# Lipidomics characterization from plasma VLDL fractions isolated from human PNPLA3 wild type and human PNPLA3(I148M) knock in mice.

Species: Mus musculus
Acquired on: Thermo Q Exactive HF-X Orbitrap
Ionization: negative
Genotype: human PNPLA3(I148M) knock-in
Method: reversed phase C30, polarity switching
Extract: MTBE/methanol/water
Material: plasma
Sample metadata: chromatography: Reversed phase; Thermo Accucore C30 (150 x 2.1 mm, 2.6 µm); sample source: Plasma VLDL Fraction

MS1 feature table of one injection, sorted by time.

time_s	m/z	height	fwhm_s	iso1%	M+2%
797	574.885	1.8e5	38	-	-
797	746.515	1.7e5	7	73	-
797	852.577	9.9e4	13	-	-
797	838.949	9.2e4	52	-	-
797	344.091	8.7e4	15	-	-
797	616.871	8.2e4	51	-	-
797	384.084	7.3e4	8	-	-
797	357.153	6.4e4	19	-	-
797	239.067	6.1e4	7	-	-
798	413.091	7.8e4	22	-	-
798	668.843	6.6e4	6	-	-
798	587.906	5.7e4	13	-	-
799	548.949	6.1e4	5	-	-
799	428.102	5.2e4	10	-	-
800	249.009	1.5e5	4	-	-
800	249.964	1.5e5	13	-	-
800	425.401	1.2e5	19	-	-
800	280.090	9.4e4	70	-	-
802	854.592	9.9e4	21	-	-
802	810.567	6.0e4	6	-	-
802	248.937	1.4e5	10	-	-
802	658.820	8.6e4	44	-	-
802	638.813	6.2e4	14	-	-
802	231.048	5.9e4	23	-	-
803	249.215	1.0e5	13	-	-
803	372.127	8.8e4	21	-	-
803	554.939	7.0e4	11	-	-
804	656.824	1.3e5	54	-	-
804	249.014	9.5e4	12	-	-
804	304.915	7.3e4	31	-	-
804	216.118	6.0e4	3	-	-
805	342.054	7.9e4	22	-	-
805	212.965	6.4e4	25	-	-
805	285.909	6.0e4	6	-	-
806	490.859	6.0e4	9	-	-
807	299.919	7.8e4	5	-	-
807	325.185	7.7e4	22	-	-
807	314.909	5.9e4	7	-	-
808	248.730	1.2e5	32	-	-
808	840.578	1.1e5	9	-	-
808	301.115	6.7e4	7	-	-
808	294.179	6.6e4	6	-	-
809	248.828	9.2e4	57	-	-
809	777.542	8.9e4	5	-	-
809	467.949	5.5e4	6	-	-
809	209.154	5.1e4	5	-	-
810	701.586	7.2e4	10	-	-
810	303.914	6.7e4	8	-	-
810	556.874	5.2e4	9	-	-
810	708.547	1.6e5	6	-	-
810	844.950	5.5e4	8	-	-
811	249.964	1.1e5	5	-	-
811	315.082	8.3e4	41	-	-
811	456.898	5.4e4	13	-	-
812	346.997	6.8e4	13	-	-
813	357.153	6.3e4	7	-	-
814	458.895	5.0e4	7	-	-
815	259.936	9.1e4	14	-	-
815	748.530	8.8e4	6	-	-
815	376.068	7.1e4	20	-	-
816	249.120	9.0e4	17	-	-
817	249.963	1.2e5	27	-	-
817	353.955	1.0e5	21	-	-
817	582.882	9.0e4	25	-	-
817	294.954	6.6e4	16	-	-
817	239.903	5.6e4	6	-	-
817	301.115	5.0e4	8	-	-
819	413.090	7.0e4	16	-	-
820	371.902	5.7e4	6	-	-
821	540.924	5.7e4	7	-	-
822	471.943	6.2e4	16	-	-
822	278.111	5.7e4	5	-	-
822	287.070	5.5e4	4	-	-
823	816.577	1.9e5	6	45	-
823	722.514	1.1e5	6	-	-
823	550.945	7.3e4	4	-	-
823	472.936	7.0e4	12	-	-
823	576.883	5.9e4	10	-	-
825	812.583	1.1e5	15	-	-
825	357.116	1.1e5	6	-	-
825	731.623	9.0e4	26	-	-
825	534.932	5.6e4	10	-	-
825	688.787	5.0e4	12	-	-
826	224.966	1.4e5	39	-	-
826	202.918	7.0e4	5	-	-
827	376.068	6.5e4	7	-	-
827	757.648	2.0e5	13	50	-
827	259.936	7.1e4	12	-	-
828	249.117	9.3e4	26	-	-
828	290.120	7.0e4	12	-	-
829	231.048	7.0e4	21	-	-
830	702.510	7.4e4	13	-	-
830	292.090	7.0e4	18	-	-
831	203.060	5.7e4	15	-	-
832	339.905	1.3e5	28	-	-
832	499.436	6.3e4	14	-	-
834	209.154	5.2e4	11	-	-
834	825.636	8.1e4	15	-	-
834	840.946	7.3e4	55	-	-
834	701.585	7.1e4	27	-	-
834	301.116	6.2e4	8	-	-
835	249.964	1.5e5	28	-	-
835	249.015	1.1e5	8	-	-
836	325.185	9.6e4	72	-	-
836	411.385	9.5e4	46	-	-
836	793.630	6.8e4	7	-	-
836	386.130	6.6e4	19	-	-
836	457.167	6.4e4	5	-	-
836	427.156	6.3e4	10	-	-
837	249.121	7.7e4	10	-	-
838	640.811	1.1e5	44	-	-
838	472.936	8.1e4	11	-	-
838	776.601	7.4e4	8	-	-
838	301.526	6.8e4	7	-	-
839	218.078	1.2e5	10	-	-
839	278.111	8.2e4	12	-	-
839	353.955	8.2e4	29	-	-
839	362.942	7.5e4	23	-	-
839	256.956	5.1e4	14	-	-
840	249.010	1.2e5	7	-	-
840	399.960	6.7e4	22	-	-
840	458.895	5.3e4	9	-	-
841	248.937	1.6e5	8	-	-
842	775.599	1.7e5	8	-	-
842	758.944	5.2e4	4	-	-
843	232.932	1.7e5	17	-	-
843	303.914	1.7e5	5	-	-
843	688.959	1.1e5	57	-	-
843	311.169	1.1e5	37	-	-
843	582.909	8.9e4	55	-	-
843	471.943	8.2e4	7	-	-
843	638.814	8.0e4	15	-	-
843	393.944	7.2e4	13	-	-
843	329.158	6.8e4	14	-	-
843	689.586	6.0e4	12	-	-
844	814.602	9.1e4	54	-	-
844	542.854	7.5e4	8	-	-
844	590.899	7.3e4	29	-	-
844	499.436	7.1e4	4	-	-
844	658.821	7.0e4	14	-	-
844	235.919	5.8e4	10	-	-
844	508.894	5.6e4	5	-	-
844	413.091	1.0e5	18	-	-
845	399.151	6.6e4	5	-	-
846	872.566	2.2e5	12	50	-
846	770.963	7.9e4	4	-	-
846	358.087	7.9e4	30	-	-
847	527.467	7.7e4	18	-	-
847	201.145	5.7e4	9	-	-
848	290.120	8.6e4	32	-	-
848	427.156	7.4e4	4	-	-
849	940.552	1.2e5	5	-	-
849	550.945	1.1e5	60	-	-
849	346.997	9.7e4	64	-	-
849	237.076	9.7e4	159	-	-
849	616.871	9.1e4	22	-	-
849	690.956	6.9e4	19	-	-
850	342.054	8.9e4	51	-	-
850	772.958	7.4e4	12	-	-
850	230.098	5.8e4	10	-	-
850	244.107	5.1e4	8	-	-
851	457.167	7.0e4	9	-	-
852	372.127	9.5e4	45	-	-
852	300.082	8.7e4	48	-	-
852	278.111	7.5e4	19	-	-
852	285.909	6.3e4	13	-	-
852	301.076	5.5e4	5	-	-
852	249.964	1.5e5	7	-	-
852	731.624	7.6e4	23	-	-
853	212.965	5.2e4	8	-	-
854	403.094	8.0e4	5	-	-
854	602.854	6.8e4	19	-	-
855	362.942	7.5e4	10	-	-
856	576.883	8.7e4	14	-	-
857	208.049	6.6e4	15	-	-
858	262.990	6.8e4	21	-	-
858	227.028	5.4e4	10	-	-
859	301.115	8.7e4	22	-	-
859	285.909	8.3e4	59	-	-
859	224.962	1.1e5	5	-	-
859	514.921	7.8e4	42	-	-
859	586.838	5.9e4	16	-	-
859	400.109	5.7e4	9	-	-
860	315.082	8.6e4	31	-	-
860	658.820	7.2e4	32	-	-
860	492.856	6.7e4	4	-	-
860	216.118	6.0e4	13	-	-
860	314.909	5.7e4	26	-	-
861	499.436	1.0e5	6	-	-
861	534.932	8.7e4	49	-	-
861	756.946	7.7e4	31	-	-
861	344.091	7.6e4	51	-	-
861	231.110	7.1e4	6	-	-
862	922.581	1.9e5	13	74	-
862	770.962	9.1e4	19	-	-
863	249.214	7.6e4	16	-	-
863	292.090	6.4e4	19	-	-
864	414.125	8.8e4	64	-	-
864	540.925	6.2e4	24	-	-
864	573.892	6.2e4	17	-	-
865	719.588	7.9e4	27	-	-
865	649.515	6.8e4	10	-	-
865	588.836	6.6e4	12	-	-
866	455.152	1.1e5	59	-	-
866	313.047	6.5e4	45	-	-
866	353.955	7.6e4	12	-	-
866	581.528	7.5e4	15	-	-
867	1044.859	1.9e5	6	50	-
867	287.070	9.0e4	49	-	-
867	880.610	8.0e4	9	-	-
867	250.964	6.4e4	6	-	-
868	482.958	9.6e4	83	-	-
868	640.626	8.7e4	7	-	-
868	793.630	8.0e4	24	-	-
868	1111.884	7.1e4	4	-	-
869	264.935	7.4e4	5	-	-
869	758.943	7.3e4	19	-	-
869	840.946	7.2e4	6	-	-
869	1075.887	6.6e4	6	-	-
869	456.898	6.6e4	15	-	-
870	249.964	1.8e5	23	-	-
870	511.474	8.6e4	28	-	-
870	701.586	8.5e4	34	-	-
870	472.936	7.6e4	32	-	-
870	209.154	7.2e4	19	-	-
870	576.884	6.0e4	11	-	-
870	345.983	5.9e4	12	-	-
870	534.867	5.0e4	7	-	-
871	527.467	9.2e4	53	-	-
871	314.109	7.6e4	15	-	-
871	485.162	6.8e4	19	-	-
872	396.892	1.0e5	28	-	-
872	249.117	8.3e4	23	-	-
872	315.104	7.8e4	12	-	-
872	659.467	7.3e4	8	-	-
872	602.854	6.9e4	14	-	-
872	555.499	6.7e4	25	-	-
872	1076.891	5.6e4	7	-	-
873	248.730	1.2e5	23	-	-
873	413.091	8.9e4	17	-	-
873	500.907	8.8e4	59	-	-
873	466.945	7.2e4	20	-	-
873	772.959	6.9e4	12	-	-
873	227.028	5.5e4	12	-	-
873	652.829	9.2e4	100	-	-
873	427.157	6.4e4	24	-	-
874	966.568	1.1e5	8	-	-
874	457.167	1.0e5	20	-	-
874	294.179	5.5e4	12	-	-
875	443.152	1.2e5	18	-	-
875	428.102	8.9e4	21	-	-
875	249.219	6.7e4	7	-	-
875	301.115	6.7e4	26	-	-
875	548.949	6.4e4	10	-	-
875	486.953	6.0e4	6	-	-
875	235.933	5.7e4	7	-	-
876	369.103	1.2e5	58	-	-
876	814.602	8.4e4	5	-	-
876	495.479	6.8e4	11	-	-
876	777.637	6.4e4	7	-	-
876	207.649	6.2e4	5	-	-
876	207.654	5.2e4	5	-	-
877	327.093	6.0e4	10	-	-
878	248.826	9.1e4	11	-	-
878	634.882	7.8e4	26	-	-
878	331.113	6.6e4	14	-	-
878	967.572	5.4e4	8	-	-
878	235.919	5.2e4	8	-	-
879	709.648	7.6e4	17	-	-
879	231.110	6.8e4	41	-	-
879	229.109	5.1e4	5	-	-
880	231.048	9.9e4	26	-	-
880	638.813	6.4e4	16	-	-
880	731.624	6.2e4	23	-	-
881	284.943	7.8e4	7	-	-
881	509.494	6.0e4	8	-	-
881	556.873	5.9e4	28	-	-
881	230.098	5.1e4	14	-	-
882	471.944	6.2e4	18	-	-
882	484.955	1.1e5	55	-	-
882	411.385	7.4e4	17	-	-
882	393.944	6.0e4	12	-	-
884	249.964	1.3e5	5	-	-
884	290.120	9.5e4	49	-	-
885	372.127	9.9e4	31	-	-
885	203.060	6.8e4	24	-	-
885	814.603	6.7e4	5	-	-
885	573.892	5.9e4	10	-	-
886	228.905	8.6e4	6	-	-
886	386.130	7.1e4	23	-	-
886	659.467	6.0e4	10	-	-
886	632.885	5.9e4	7	-	-
887	362.942	1.0e5	67	-	-
887	756.946	8.1e4	11	-	-
888	239.903	6.9e4	20	-	-
888	492.856	5.3e4	10	-	-
889	262.990	8.6e4	16	-	-
889	225.897	5.7e4	7	-	-
890	232.932	7.8e4	13	-	-
891	249.964	1.4e5	20	-	-
891	287.070	9.2e4	18	-	-
891	540.924	7.8e4	5	-	-
892	249.120	9.6e4	14	-	-
892	582.882	9.3e4	74	-	-
892	770.962	6.7e4	4	-	-
892	349.875	5.8e4	7	-	-
892	466.945	5.7e4	8	-	-
893	719.588	5.1e4	8	-	-
896	644.805	5.7e4	8	-	-
897	624.861	9.7e4	9	-	-
897	427.156	6.7e4	4	-	-
898	249.118	9.9e4	58	-	-
898	250.160	9.5e4	87	-	-
898	280.090	9.2e4	51	-	-
898	658.819	6.1e4	7	-	-
898	247.795	9.3e4	84	-	-
899	248.832	7.7e4	6	-	-
899	288.936	7.1e4	13	-	-
900	455.411	7.9e4	38	-	-
900	317.097	7.8e4	15	-	-
900	208.073	7.4e4	16	-	-
900	278.111	7.1e4	12	-	-
900	472.936	6.7e4	8	-	-
901	300.082	7.7e4	12	-	-
901	642.807	7.4e4	14	-	-
901	414.125	6.4e4	22	-	-
902	534.932	6.2e4	7	-	-
903	588.835	6.2e4	10	-	-
904	203.060	7.3e4	13	-	-
904	315.082	6.7e4	11	-	-
905	232.932	7.9e4	8	-	-
905	227.028	7.7e4	11	-	-
905	858.614	7.5e4	5	-	-
906	427.157	5.3e4	12	-	-
907	640.810	7.1e4	51	-	-
907	642.807	6.2e4	5	-	-
908	458.895	7.0e4	10	-	-
908	495.479	6.9e4	5	-	-
909	248.827	8.3e4	14	-	-
909	814.603	8.2e4	15	-	-
910	414.985	6.5e4	5	-	-
911	287.069	9.0e4	11	-	-
911	586.838	6.1e4	9	-	-
912	249.964	1.1e5	5	-	-
912	1095.853	6.0e4	12	-	-
913	840.946	7.6e4	20	-	-
913	358.087	7.6e4	11	-	-
914	248.937	1.2e5	8	-	-
914	235.919	8.3e4	7	-	-
914	225.897	6.6e4	6	-	-
914	317.965	5.6e4	11	-	-
914	329.159	5.1e4	9	-	-
915	610.842	7.6e4	5	-	-
915	346.998	8.2e4	12	-	-
915	209.154	7.1e4	15	-	-
915	731.623	6.1e4	12	-	-
916	403.093	8.5e4	53	-	-
916	208.073	8.1e4	6	-	-
916	278.111	6.1e4	10	-	-
917	814.601	1.1e5	8	-	-
917	218.078	7.6e4	46	-	-
917	514.922	5.1e4	7	-	-
918	249.964	1.2e5	5	-	-
918	756.946	9.8e4	16	-	-
918	472.936	6.2e4	11	-	-
919	301.115	6.5e4	6	-	-
920	231.049	7.1e4	28	-	-
921	248.949	2.2e5	18	-	-
921	344.091	8.9e4	7	-	-
922	352.854	1.6e5	14	-	-
922	249.964	1.5e5	14	-	-
922	202.918	1.0e5	17	-	-
922	484.955	9.7e4	19	-	-
922	527.467	8.9e4	15	-	-
923	762.603	7.2e4	12	-	-
924	498.786	1.4e5	5	-	-
924	235.933	6.9e4	9	-	-
925	701.585	8.6e4	25	-	-
925	235.919	7.8e4	16	-	-
925	247.984	6.8e4	11	-	-
925	371.902	6.6e4	12	-	-
925	209.927	5.0e4	5	-	-
926	248.932	7.6e4	9	-	-
926	731.624	6.8e4	11	-	-
926	506.872	5.7e4	8	-	-
927	750.545	1.2e5	6	-	-
927	250.160	9.9e4	8	-	-
927	311.048	7.2e4	7	-	-
927	557.834	6.2e4	12	-	-
927	357.153	6.2e4	20	-	-
928	500.786	1.9e5	13	-	-
928	236.930	1.8e5	14	-	-
928	348.859	1.2e5	15	-	-
928	285.909	1.0e5	10	-	-
928	208.073	8.5e4	37	-	-
928	349.875	7.1e4	12	-	-
928	317.966	7.0e4	8	-	-
929	562.874	1.3e5	13	-	-
929	232.932	1.0e5	35	-	-
929	249.214	9.2e4	19	-	-
